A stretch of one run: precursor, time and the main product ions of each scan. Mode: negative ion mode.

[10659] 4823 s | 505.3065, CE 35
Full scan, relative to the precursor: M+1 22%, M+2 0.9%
279.2610; 10000.

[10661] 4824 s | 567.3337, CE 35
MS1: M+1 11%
505.3886; 1593 | 506.3205; 3208 | 507.3566; 10000.

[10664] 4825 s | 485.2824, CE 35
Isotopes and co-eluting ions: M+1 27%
280.1581; 4336 | 413.2962; 619 | 421.3665; 3923 | 422.3765; 1472 | 428.2978; 2335 | 429.2391; 3738 | 455.2958; 800 | 469.2825; 10000 | 470.2827; 6367 | 471.3705; 960.

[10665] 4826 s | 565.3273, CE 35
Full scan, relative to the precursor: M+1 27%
505.2986; 1295 | 506.4412; 4536 | 507.3006; 10000.

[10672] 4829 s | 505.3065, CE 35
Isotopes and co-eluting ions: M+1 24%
279.2352; 5474 | 280.2526; 10000.

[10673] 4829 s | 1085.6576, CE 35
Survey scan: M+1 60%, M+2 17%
563.9630; 6279 | 623.8903; 8311 | 643.6803; 6636 | 773.2448; 8608 | 879.0555; 8838 | 897.6814; 4871 | 997.3752; 2590 | 1042.1322; 5923 | 1055.3689; 10000 | 1065.9543; 7075.

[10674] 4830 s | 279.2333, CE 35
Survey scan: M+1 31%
177.1979; 257 | 191.0443; 331 | 192.8062; 202 | 219.2319; 255 | 233.1049; 453 | 235.1014; 1123 | 250.9530; 1001 | 259.3059; 644 | 261.2197; 10000 | 264.1344; 290.

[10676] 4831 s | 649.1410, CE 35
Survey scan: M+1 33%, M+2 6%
565.1904; 410 | 605.2381; 10000.

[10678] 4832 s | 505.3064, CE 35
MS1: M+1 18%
279.2471; 4470 | 280.2474; 10000.

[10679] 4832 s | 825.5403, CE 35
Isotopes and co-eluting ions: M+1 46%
765.9058; 3518 | 766.5786; 10000 | 790.7444; 254.

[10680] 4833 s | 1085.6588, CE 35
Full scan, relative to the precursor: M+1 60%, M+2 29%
505.1824; 6113 | 691.3100; 1382 | 744.0620; 1490 | 873.8568; 3848 | 953.8599; 1992 | 981.0836; 1818 | 1023.5557; 844 | 1041.4877; 1405 | 1049.7119; 1897 | 1065.6726; 10000.

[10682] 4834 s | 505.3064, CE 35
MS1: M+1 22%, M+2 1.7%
243.1549; 259 | 279.2268; 5161 | 280.3291; 10000.

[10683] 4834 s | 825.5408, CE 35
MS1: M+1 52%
765.8401; 2174 | 766.5419; 10000.

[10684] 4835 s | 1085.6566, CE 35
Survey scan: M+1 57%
672.2253; 8682 | 724.1520; 6470 | 753.4471; 5459 | 754.6321; 10000 | 917.0596; 6973 | 981.3478; 6982 | 1000.8036; 8281 | 1040.7051; 5454 | 1050.5698; 5967.

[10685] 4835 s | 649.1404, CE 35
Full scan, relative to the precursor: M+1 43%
505.2184; 1146 | 547.2294; 423 | 565.2858; 1819 | 577.4563; 273 | 597.0020; 252 | 605.2510; 10000 | 612.5166; 367 | 629.1443; 246 | 631.3260; 742 | 631.9359; 273.

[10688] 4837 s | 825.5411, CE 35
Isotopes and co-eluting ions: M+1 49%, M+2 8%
765.8176; 2654 | 766.5565; 10000.

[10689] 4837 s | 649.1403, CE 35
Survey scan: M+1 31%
266.9776; 349 | 505.2343; 335 | 565.0908; 1771 | 588.1969; 472 | 589.2199; 309 | 603.0054; 598 | 605.0389; 10000 | 605.6807; 967 | 613.5474; 264 | 631.3831; 1127.

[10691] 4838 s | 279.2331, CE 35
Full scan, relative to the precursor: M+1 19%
96.9239; 603 | 177.1317; 593 | 178.0658; 414 | 191.1436; 468 | 235.2666; 988 | 237.1500; 1421 | 251.0923; 854 | 261.2891; 10000 | 263.1907; 2910 | 264.0438; 664.

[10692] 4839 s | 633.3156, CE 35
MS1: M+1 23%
209.1818; 3103 | 293.3203; 3105 | 413.4462; 2993 | 417.2896; 2666 | 460.7812; 3533 | 475.7800; 4270 | 566.9957; 3240 | 587.5792; 5054 | 589.7027; 4734 | 605.2761; 10000.

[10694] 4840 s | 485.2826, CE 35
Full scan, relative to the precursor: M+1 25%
280.1240; 2959 | 281.2240; 2688 | 421.4170; 1164 | 422.3666; 4807 | 428.3308; 1603 | 429.2690; 3411 | 430.2261; 2566 | 469.5116; 4316 | 470.3549; 10000 | 471.4049; 4390.

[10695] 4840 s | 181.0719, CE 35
71.0113; 465 | 88.9180; 2637 | 100.9173; 3523 | 113.0424; 1106 | 118.9677; 3223 | 130.9791; 1447 | 142.9824; 750 | 148.9803; 728 | 161.0234; 796 | 162.9740; 10000.

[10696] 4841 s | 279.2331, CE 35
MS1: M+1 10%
178.1502; 392 | 187.2066; 413 | 206.8975; 378 | 235.1260; 1989 | 243.1647; 657 | 258.9703; 482 | 261.2026; 10000 | 261.9024; 927 | 263.1855; 556 | 279.2372; 541.

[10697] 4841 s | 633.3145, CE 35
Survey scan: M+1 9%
520.5797; 4050 | 557.6089; 6060 | 559.3801; 4978 | 572.8475; 4658 | 586.7186; 4280 | 589.4060; 5776 | 593.1194; 6143 | 605.2825; 10000 | 614.9349; 6670 | 615.7607; 8413.

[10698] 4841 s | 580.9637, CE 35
268.8881; 2097 | 281.1309; 4211 | 381.0461; 3340 | 461.4957; 1536 | 487.2653; 1603 | 503.2635; 1489 | 535.5092; 2214 | 537.3574; 3416 | 544.8925; 1481 | 562.9009; 10000.

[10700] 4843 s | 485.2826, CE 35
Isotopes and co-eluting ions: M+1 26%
280.1825; 3154 | 281.2684; 2411 | 422.4174; 4258 | 423.4085; 764 | 428.3257; 1228 | 429.2923; 2881 | 430.3235; 3022 | 469.3956; 4033 | 470.2866; 10000 | 471.4041; 4456.

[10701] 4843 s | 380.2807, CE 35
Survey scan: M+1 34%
291.2487; 1132 | 301.2838; 378 | 319.3025; 10000 | 327.3574; 1705 | 335.2224; 7666 | 336.3748; 367 | 345.3589; 2338 | 352.3878; 507 | 362.4018; 1740 | 363.3873; 5820.

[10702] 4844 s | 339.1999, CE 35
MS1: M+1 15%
170.0559; 541 | 182.9886; 10000 | 183.9807; 611 | 197.0564; 486 | 225.0498; 383 | 279.0916; 425 | 295.2958; 974 | 297.2683; 420 | 321.2954; 2264 | 323.2613; 397.

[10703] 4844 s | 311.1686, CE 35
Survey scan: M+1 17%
182.9518; 10000 | 184.0981; 724 | 239.1199; 443 | 249.1644; 591 | 253.2902; 361 | 267.0953; 1582 | 268.1143; 432 | 269.1671; 546 | 291.1085; 352 | 293.1550; 2444.

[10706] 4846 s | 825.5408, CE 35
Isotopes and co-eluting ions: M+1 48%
765.3729; 10000.

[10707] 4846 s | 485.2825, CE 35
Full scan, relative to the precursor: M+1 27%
280.1664; 3730 | 281.2694; 1908 | 421.4528; 2168 | 422.3913; 4338 | 428.2643; 1812 | 429.3142; 4316 | 430.3797; 2554 | 469.3504; 3950 | 470.3999; 10000 | 471.4033; 4392.

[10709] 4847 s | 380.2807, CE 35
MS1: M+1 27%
319.3644; 10000 | 327.3417; 1766 | 335.2512; 9209 | 336.3722; 210 | 345.2532; 1801 | 352.2943; 347 | 362.2703; 1902 | 363.3886; 5767.

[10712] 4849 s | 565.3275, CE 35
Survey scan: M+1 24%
279.2625; 238 | 505.2368; 10000.

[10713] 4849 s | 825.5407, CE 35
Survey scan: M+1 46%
765.4802; 10000.

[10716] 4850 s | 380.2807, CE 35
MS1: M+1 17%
301.1974; 332 | 319.3459; 10000 | 327.3056; 1383 | 335.2770; 9814 | 345.2547; 2512 | 352.3972; 532 | 362.3028; 2391 | 363.3496; 7773.

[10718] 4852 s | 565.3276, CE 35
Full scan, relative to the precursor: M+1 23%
279.3616; 238 | 505.2709; 10000.

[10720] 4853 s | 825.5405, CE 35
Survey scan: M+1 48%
765.3677; 10000.

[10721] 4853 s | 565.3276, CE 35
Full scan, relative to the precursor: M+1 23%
505.4474; 4319 | 506.3200; 10000 | 547.7249; 234.

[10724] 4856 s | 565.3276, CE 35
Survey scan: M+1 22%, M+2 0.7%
279.2820; 299 | 503.9457; 208 | 505.3467; 10000.

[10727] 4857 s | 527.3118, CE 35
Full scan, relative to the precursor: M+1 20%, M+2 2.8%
467.2780; 10000 | 509.3471; 243.

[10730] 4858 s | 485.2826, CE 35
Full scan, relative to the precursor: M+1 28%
280.1281; 5381 | 421.3882; 4504 | 422.3952; 1273 | 428.2600; 2260 | 429.2639; 4082 | 430.3770; 898 | 455.2728; 758 | 469.2968; 10000 | 470.3203; 6504 | 471.3546; 1182.

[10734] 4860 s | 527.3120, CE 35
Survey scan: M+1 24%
467.2407; 10000 | 509.3534; 272.

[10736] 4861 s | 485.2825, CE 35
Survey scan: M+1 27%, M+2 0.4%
280.1726; 4883 | 413.2192; 613 | 421.3929; 4390 | 422.5003; 939 | 428.2629; 2274 | 429.3042; 3350 | 430.3698; 616 | 469.2664; 10000 | 470.3316; 6304 | 471.3532; 771.

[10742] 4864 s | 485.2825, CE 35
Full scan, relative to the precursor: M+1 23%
280.1102; 4917 | 413.2303; 703 | 421.3410; 5039 | 422.4439; 1118 | 428.3040; 2781 | 429.3619; 3320 | 455.2958; 608 | 469.3051; 10000 | 470.3365; 5894 | 471.3434; 1013.

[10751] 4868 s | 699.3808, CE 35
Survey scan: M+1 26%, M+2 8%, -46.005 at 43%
279.0580; 387 | 397.1945; 1068 | 429.3574; 350 | 652.5742; 1439 | 653.2903; 10000 | 654.7511; 291 | 681.0961; 249 | 682.6934; 230.

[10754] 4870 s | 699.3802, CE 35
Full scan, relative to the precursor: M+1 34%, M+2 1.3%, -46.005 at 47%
397.0319; 229 | 421.2046; 208 | 653.1292; 10000.

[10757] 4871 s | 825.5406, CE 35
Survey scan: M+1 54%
765.7211; 1768 | 766.5589; 10000 | 790.4219; 259.

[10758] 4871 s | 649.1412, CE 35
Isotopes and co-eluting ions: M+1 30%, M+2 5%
269.2964; 255 | 393.4514; 255 | 589.0112; 395 | 603.1857; 604 | 605.2979; 10000 | 631.1393; 518.

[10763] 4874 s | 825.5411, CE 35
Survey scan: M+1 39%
765.7545; 1613 | 766.4098; 10000 | 780.7976; 296 | 781.8347; 204 | 782.5532; 272.

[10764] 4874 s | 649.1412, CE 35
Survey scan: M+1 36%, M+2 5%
271.2367; 214 | 336.1024; 476 | 395.1076; 237 | 561.6899; 201 | 573.2906; 361 | 605.2600; 10000 | 607.0867; 338 | 617.3116; 225 | 629.1512; 205 | 631.2589; 735.

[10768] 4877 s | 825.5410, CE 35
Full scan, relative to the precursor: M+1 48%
279.1559; 208 | 765.7292; 1649 | 766.4671; 10000 | 780.4074; 382.

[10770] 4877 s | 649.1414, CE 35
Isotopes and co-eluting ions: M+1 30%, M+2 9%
396.0150; 251 | 485.3717; 240 | 589.2844; 431 | 591.4890; 284 | 603.5967; 241 | 605.2187; 10000 | 606.4059; 256 | 630.2840; 502 | 631.5781; 236 | 633.5497; 326.

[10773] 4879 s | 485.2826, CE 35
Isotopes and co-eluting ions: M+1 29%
280.1841; 3186 | 281.1655; 2177 | 421.4007; 1724 | 422.3986; 4077 | 428.4021; 1467 | 429.2917; 3369 | 430.3212; 2236 | 469.2616; 3481 | 470.3306; 10000 | 471.3233; 4233.

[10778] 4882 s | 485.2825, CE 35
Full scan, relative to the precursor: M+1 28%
280.1774; 3782 | 281.1280; 2059 | 421.3912; 2416 | 422.3614; 3218 | 428.3817; 1580 | 429.2757; 3740 | 430.2862; 2654 | 469.2774; 4531 | 470.2864; 10000 | 471.3067; 4482.

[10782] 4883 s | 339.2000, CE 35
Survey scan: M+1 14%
169.9717; 641 | 183.0204; 10000 | 184.0943; 677 | 197.1046; 659 | 198.0635; 369 | 225.0431; 609 | 239.1340; 444 | 275.2820; 483 | 295.2990; 649 | 321.3059; 1827.

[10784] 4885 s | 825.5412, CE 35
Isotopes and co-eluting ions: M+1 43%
277.1000; 209 | 765.4242; 10000.

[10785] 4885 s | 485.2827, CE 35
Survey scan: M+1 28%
280.1710; 3250 | 281.1034; 2107 | 421.4176; 1427 | 422.4454; 4573 | 428.3324; 1450 | 429.3996; 3616 | 430.3437; 2319 | 469.3545; 2896 | 470.3824; 10000 | 471.3574; 5288.

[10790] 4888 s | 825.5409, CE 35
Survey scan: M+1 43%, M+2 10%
765.4048; 10000.

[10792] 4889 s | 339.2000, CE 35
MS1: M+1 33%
170.0184; 628 | 182.9593; 10000 | 183.9357; 547 | 197.0407; 789 | 211.1040; 253 | 225.1418; 226 | 239.1457; 434 | 275.2542; 432 | 295.1160; 825 | 321.3396; 1509.

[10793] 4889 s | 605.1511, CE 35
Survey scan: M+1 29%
269.0194; 7876 | 270.1063; 8638 | 311.1977; 518 | 444.0836; 558 | 473.2808; 1600 | 474.2590; 5332 | 546.0998; 4658 | 563.0840; 1162 | 564.1750; 10000 | 570.3627; 491.

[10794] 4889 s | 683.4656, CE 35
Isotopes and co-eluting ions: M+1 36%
253.3160; 1320 | 255.1953; 4016 | 277.2697; 10000 | 279.3011; 2473 | 421.1078; 677 | 423.2189; 1409 | 623.4959; 806 | 636.7592; 1652 | 648.0790; 690 | 665.0690; 1356.

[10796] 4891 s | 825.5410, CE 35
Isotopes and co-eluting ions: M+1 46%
765.4266; 10000 | 779.6412; 360.

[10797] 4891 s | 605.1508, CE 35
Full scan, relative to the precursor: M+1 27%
269.1441; 10000 | 270.1861; 8438 | 311.1697; 574 | 444.2146; 848 | 473.1339; 1143 | 474.2556; 4138 | 545.2515; 549 | 546.2787; 5190 | 563.2782; 1357 | 564.2217; 9697.

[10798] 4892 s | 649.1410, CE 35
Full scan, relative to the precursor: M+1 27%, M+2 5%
463.6512; 278 | 531.6655; 276 | 604.5248; 540 | 605.3950; 1290 | 606.2180; 10000 | 615.0146; 248 | 631.8345; 464.

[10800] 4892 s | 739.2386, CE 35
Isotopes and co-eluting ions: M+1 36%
469.2480; 1564 | 486.0304; 1262 | 501.2143; 10000 | 545.1584; 7412 | 550.7444; 608 | 631.0994; 786 | 637.4366; 941 | 652.7864; 1830 | 695.0467; 2372 | 720.3705; 1102.

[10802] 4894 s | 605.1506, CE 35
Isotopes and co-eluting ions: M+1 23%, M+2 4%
269.0293; 7759 | 270.0762; 7720 | 443.1348; 284 | 444.0851; 688 | 473.4532; 1537 | 474.2048; 3906 | 545.1088; 280 | 546.1955; 4402 | 564.0334; 10000 | 564.9699; 265.

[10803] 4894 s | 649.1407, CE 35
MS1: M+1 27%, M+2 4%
557.2028; 706 | 560.3697; 793 | 603.3779; 581 | 604.3514; 862 | 606.1791; 10000 | 612.6074; 764 | 613.4992; 668 | 623.1636; 1761 | 631.5363; 857 | 635.5007; 710.

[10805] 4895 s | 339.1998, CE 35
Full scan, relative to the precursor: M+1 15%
169.9055; 773 | 182.9860; 10000 | 184.1207; 1055 | 196.9744; 588 | 225.0948; 257 | 239.1290; 335 | 275.3014; 265 | 279.1505; 232 | 295.2313; 624 | 321.2409; 1538.

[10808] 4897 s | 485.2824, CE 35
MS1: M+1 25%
280.1382; 4746 | 413.2386; 641 | 421.3671; 3958 | 422.4297; 1088 | 428.2923; 2396 | 429.2972; 3518 | 430.2941; 645 | 469.2929; 10000 | 470.3366; 6470 | 471.3476; 947.

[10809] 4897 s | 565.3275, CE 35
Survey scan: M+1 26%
505.2596; 10000.

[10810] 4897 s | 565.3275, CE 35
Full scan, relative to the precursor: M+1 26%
505.5422; 3071 | 506.4189; 10000.

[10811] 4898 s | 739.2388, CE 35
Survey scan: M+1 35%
277.3304; 666 | 459.2785; 519 | 501.2031; 10000 | 507.4437; 562 | 541.3513; 485 | 544.1711; 952 | 545.0740; 6270 | 631.1498; 2263 | 697.3126; 666 | 721.3270; 1014.

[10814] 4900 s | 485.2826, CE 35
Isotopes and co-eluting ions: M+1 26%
280.1577; 4702 | 421.3654; 4951 | 422.4699; 1097 | 427.4872; 922 | 428.2734; 2510 | 429.2437; 3992 | 455.3239; 709 | 469.2986; 10000 | 470.2915; 6782 | 471.3388; 1092.

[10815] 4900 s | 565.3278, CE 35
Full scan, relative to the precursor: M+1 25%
505.2836; 10000.

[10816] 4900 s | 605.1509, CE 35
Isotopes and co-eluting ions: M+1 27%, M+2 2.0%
269.0408; 10000 | 311.1072; 443 | 443.0199; 613 | 473.1871; 3418 | 545.1998; 3667 | 563.1636; 6274.

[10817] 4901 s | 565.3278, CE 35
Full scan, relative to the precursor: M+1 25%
505.2828; 6997 | 506.2797; 10000.

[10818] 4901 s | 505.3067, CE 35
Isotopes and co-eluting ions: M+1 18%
225.1403; 264 | 279.2154; 10000.

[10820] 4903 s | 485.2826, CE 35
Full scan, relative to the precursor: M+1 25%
280.1545; 4265 | 413.2837; 614 | 421.3823; 3733 | 422.4544; 1211 | 427.2695; 612 | 428.2595; 2703 | 429.2833; 3066 | 469.3135; 10000 | 470.2806; 6133 | 471.3056; 802.

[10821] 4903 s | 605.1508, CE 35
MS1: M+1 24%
269.0591; 10000 | 311.0518; 466 | 443.2647; 718 | 455.1954; 273 | 473.1377; 4041 | 545.1938; 3491 | 563.1782; 6543.

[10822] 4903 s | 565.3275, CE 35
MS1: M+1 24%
505.2728; 10000 | 506.4179; 4092.

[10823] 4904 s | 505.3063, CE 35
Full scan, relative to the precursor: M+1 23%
225.0959; 205 | 279.2349; 10000.

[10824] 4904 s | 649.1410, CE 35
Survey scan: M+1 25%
456.3009; 1138 | 458.2079; 1134 | 479.2843; 1554 | 505.2591; 1243 | 531.7701; 915 | 566.0790; 1198 | 605.6075; 4080 | 606.3522; 10000 | 631.5737; 6543 | 640.5935; 1698.

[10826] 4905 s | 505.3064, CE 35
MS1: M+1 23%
279.2522; 10000.

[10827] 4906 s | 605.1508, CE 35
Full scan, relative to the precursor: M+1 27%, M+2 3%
269.1487; 10000 | 311.1970; 609 | 443.2584; 632 | 455.1623; 266 | 473.1716; 3677 | 474.2166; 245 | 545.1915; 2815 | 561.3775; 293 | 563.2087; 6724 | 587.4200; 231.

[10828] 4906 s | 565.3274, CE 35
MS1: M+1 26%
505.3926; 1278 | 506.3488; 4521 | 507.3411; 10000.

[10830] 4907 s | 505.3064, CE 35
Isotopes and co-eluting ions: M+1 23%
225.0677; 233 | 243.1711; 246 | 279.2328; 4705 | 280.2431; 10000.

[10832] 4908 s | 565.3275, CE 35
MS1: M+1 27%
505.4832; 1437 | 506.5884; 4377 | 507.4003; 10000.

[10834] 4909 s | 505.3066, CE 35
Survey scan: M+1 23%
225.1467; 264 | 243.0298; 227 | 279.2638; 4836 | 280.2127; 10000.

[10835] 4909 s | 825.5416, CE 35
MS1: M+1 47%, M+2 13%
766.2886; 10000.

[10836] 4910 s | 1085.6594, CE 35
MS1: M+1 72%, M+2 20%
381.2288; 2629 | 563.2458; 2202 | 564.3752; 4604 | 565.2667; 2612 | 615.5345; 5820 | 820.6838; 1676 | 827.5587; 3169 | 951.4080; 2505 | 1041.1689; 3015 | 1066.0118; 10000.

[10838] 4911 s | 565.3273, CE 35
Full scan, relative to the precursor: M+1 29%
505.2821; 874 | 506.3382; 1946 | 507.3107; 10000.

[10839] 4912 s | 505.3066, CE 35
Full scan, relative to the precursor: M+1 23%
225.0633; 412 | 279.3073; 6646 | 280.2775; 10000.

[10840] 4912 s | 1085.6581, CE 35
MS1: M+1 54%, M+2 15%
505.2287; 5498 | 565.0128; 3647 | 660.2651; 9829 | 773.3325; 4143 | 807.6376; 3406 | 829.5233; 5762 | 909.3068; 3179 | 949.1443; 3918 | 1066.4049; 3882 | 1067.5270; 10000.

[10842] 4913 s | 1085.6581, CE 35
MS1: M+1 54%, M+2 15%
743.7935; 7393 | 833.3723; 1354 | 918.9102; 10000 | 926.1521; 9541 | 952.4366; 3911 | 1067.3833; 1711.

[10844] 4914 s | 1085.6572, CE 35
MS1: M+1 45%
665.0504; 6494 | 738.7948; 10000 | 789.2054; 4597 | 805.4945; 3647 | 823.0743; 4868 | 916.8337; 3877 | 1025.0775; 6504 | 1039.8567; 5542 | 1065.7047; 5308 | 1066.4230; 6240.

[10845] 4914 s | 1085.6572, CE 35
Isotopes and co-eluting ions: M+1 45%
486.5947; 7388 | 566.1211; 4055 | 582.6975; 5781 | 640.4024; 10000 | 963.7418; 5449 | 1022.1841; 2152 | 1042.3706; 2844 | 1054.1792; 2302 | 1066.9775; 5322 | 1069.9929; 4583.

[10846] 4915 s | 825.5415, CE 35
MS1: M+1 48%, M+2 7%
765.5906; 1375 | 766.4393; 10000.

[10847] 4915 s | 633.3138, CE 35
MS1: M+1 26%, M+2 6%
381.2027; 1937 | 423.3891; 1420 | 489.4335; 1339 | 504.9818; 1401 | 543.5323; 2507 | 549.2650; 1404 | 573.2576; 5767 | 587.4656; 3708 | 605.3069; 10000 | 615.1895; 8022.

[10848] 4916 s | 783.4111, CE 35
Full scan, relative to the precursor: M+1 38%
237.1605; 5059 | 249.1953; 3379 | 253.1639; 455 | 271.1994; 422 | 499.3474; 922 | 517.4017; 1345 | 695.5588; 1407 | 737.3224; 566 | 739.1577; 659 | 749.4820; 10000.

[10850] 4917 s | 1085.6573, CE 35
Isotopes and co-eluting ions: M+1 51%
565.3890; 5986 | 604.1534; 2406 | 609.1990; 2615 | 776.0543; 10000 | 863.3744; 5933 | 910.1547; 8145 | 990.0137; 2411 | 996.7544; 7676 | 1000.3470; 4907 | 1065.9900; 5054.

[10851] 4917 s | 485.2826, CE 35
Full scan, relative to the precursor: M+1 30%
280.1730; 3918 | 281.2225; 2198 | 421.3965; 3018 | 422.4177; 3306 | 428.3456; 2197 | 429.3128; 4004 | 430.3843; 1986 | 469.2846; 6226 | 470.3110; 10000 | 471.3082; 4094.

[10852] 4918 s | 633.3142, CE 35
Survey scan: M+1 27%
461.3913; 1765 | 504.7744; 2214 | 543.3023; 2366 | 573.0150; 10000 | 575.2574; 1948 | 597.4846; 2128 | 605.2056; 7939 | 611.2966; 2179 | 614.9323; 3350 | 615.5673; 2430.

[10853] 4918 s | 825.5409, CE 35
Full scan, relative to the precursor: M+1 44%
765.4859; 1011 | 766.4780; 10000.

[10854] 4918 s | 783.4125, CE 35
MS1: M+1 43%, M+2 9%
237.2833; 5884 | 249.1141; 3796 | 253.1419; 1005 | 281.2215; 1028 | 507.2081; 739 | 517.4699; 2737 | 550.9425; 723 | 695.3898; 2339 | 731.4896; 595 | 749.4330; 10000.

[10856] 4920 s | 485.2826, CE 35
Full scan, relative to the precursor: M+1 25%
280.1712; 4236 | 281.2154; 1913 | 421.3793; 2712 | 422.4059; 3721 | 428.3318; 1770 | 429.2426; 3684 | 430.3797; 2568 | 469.2462; 5254 | 470.2710; 10000 | 471.3179; 4209.

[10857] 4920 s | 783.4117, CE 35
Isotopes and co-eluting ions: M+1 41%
237.1570; 4028 | 249.2912; 4045 | 253.0835; 802 | 499.3657; 1093 | 507.2401; 585 | 517.1539; 1371 | 551.4008; 468 | 695.3471; 705 | 749.3962; 10000 | 765.4575; 1137.

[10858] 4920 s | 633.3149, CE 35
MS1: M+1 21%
412.7698; 2947 | 489.2175; 3779 | 505.0518; 4082 | 557.2091; 7207 | 565.3931; 9131 | 573.3386; 10000 | 589.5603; 7734 | 591.4994; 4651 | 605.1436; 8901 | 615.4626; 5063.

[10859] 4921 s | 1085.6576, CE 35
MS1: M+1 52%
530.8651; 3306 | 592.1317; 1525 | 949.2769; 2771 | 1041.0243; 10000 | 1044.0378; 3875 | 1067.0657; 2245 | 1072.6342; 2422.

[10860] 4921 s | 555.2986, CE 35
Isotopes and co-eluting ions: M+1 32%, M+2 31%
357.3953; 369 | 387.1171; 223 | 451.5531; 413 | 457.3901; 615 | 481.3689; 226 | 493.6501; 306 | 505.3322; 10000 | 511.4162; 331 | 513.6574; 511 | 537.3262; 1035.

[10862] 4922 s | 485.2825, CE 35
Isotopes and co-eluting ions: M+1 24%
280.1664; 2878 | 281.1539; 2172 | 421.3814; 1378 | 422.3494; 4236 | 428.2061; 1740 | 429.2937; 3308 | 430.3357; 2590 | 469.4922; 3345 | 470.3549; 10000 | 471.3415; 4153.

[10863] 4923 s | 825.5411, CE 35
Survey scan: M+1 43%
765.4295; 10000.

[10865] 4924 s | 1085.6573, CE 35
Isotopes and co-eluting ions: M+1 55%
516.7203; 2100 | 519.1520; 2373 | 749.5403; 5605 | 923.0685; 8013 | 929.6451; 7114 | 933.6107; 3748 | 969.4209; 2083 | 973.4266; 2866 | 1013.2849; 10000 | 1041.5255; 2373.

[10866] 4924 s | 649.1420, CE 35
213.0690; 334 | 505.4409; 1782 | 517.5731; 444 | 557.2133; 332 | 565.2040; 3096 | 602.8264; 598 | 603.5834; 419 | 605.1501; 10000 | 605.7921; 383 | 631.5297; 949.

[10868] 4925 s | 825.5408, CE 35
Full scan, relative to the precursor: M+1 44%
765.4180; 10000.

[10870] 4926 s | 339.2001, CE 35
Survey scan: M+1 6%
169.9248; 732 | 182.9626; 10000 | 184.0240; 1161 | 197.0815; 817 | 239.1001; 403 | 275.2947; 583 | 295.2740; 1115 | 320.7001; 308 | 321.3442; 2394 | 323.3275; 471.

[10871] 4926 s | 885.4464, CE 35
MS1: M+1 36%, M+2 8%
351.1660; 10000 | 545.4280; 3420 | 607.1931; 3420 | 625.5639; 5977 | 631.4658; 4883 | 712.6390; 4966 | 767.4824; 4087 | 838.9649; 4888 | 866.0613; 7026 | 867.7128; 3250.

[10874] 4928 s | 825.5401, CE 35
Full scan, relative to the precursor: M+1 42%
764.7430; 627 | 765.5001; 10000 | 781.3506; 208.

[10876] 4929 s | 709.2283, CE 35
277.3345; 226 | 279.1931; 8970 | 322.3767; 330 | 447.3237; 1725 | 471.2853; 10000 | 506.4183; 225 | 515.0503; 6216 | 663.1868; 245 | 681.2114; 314 | 691.3199; 2651.

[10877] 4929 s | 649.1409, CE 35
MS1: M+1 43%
360.4446; 372 | 505.1652; 490 | 565.0276; 925 | 585.1332; 399 | 587.5750; 883 | 602.3029; 724 | 603.1411; 446 | 605.2868; 10000 | 612.9106; 454 | 631.3201; 878.

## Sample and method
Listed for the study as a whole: Petroselinum crispum, blank sample
Acquired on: LTQ-FT (Thermo Fisher Scientific)
Sample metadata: treatment: greenhouse grown, 15N labeled; organism: Petroselinum crispum; cultivar: Paramount
Project: LC-MS analysis of parsley
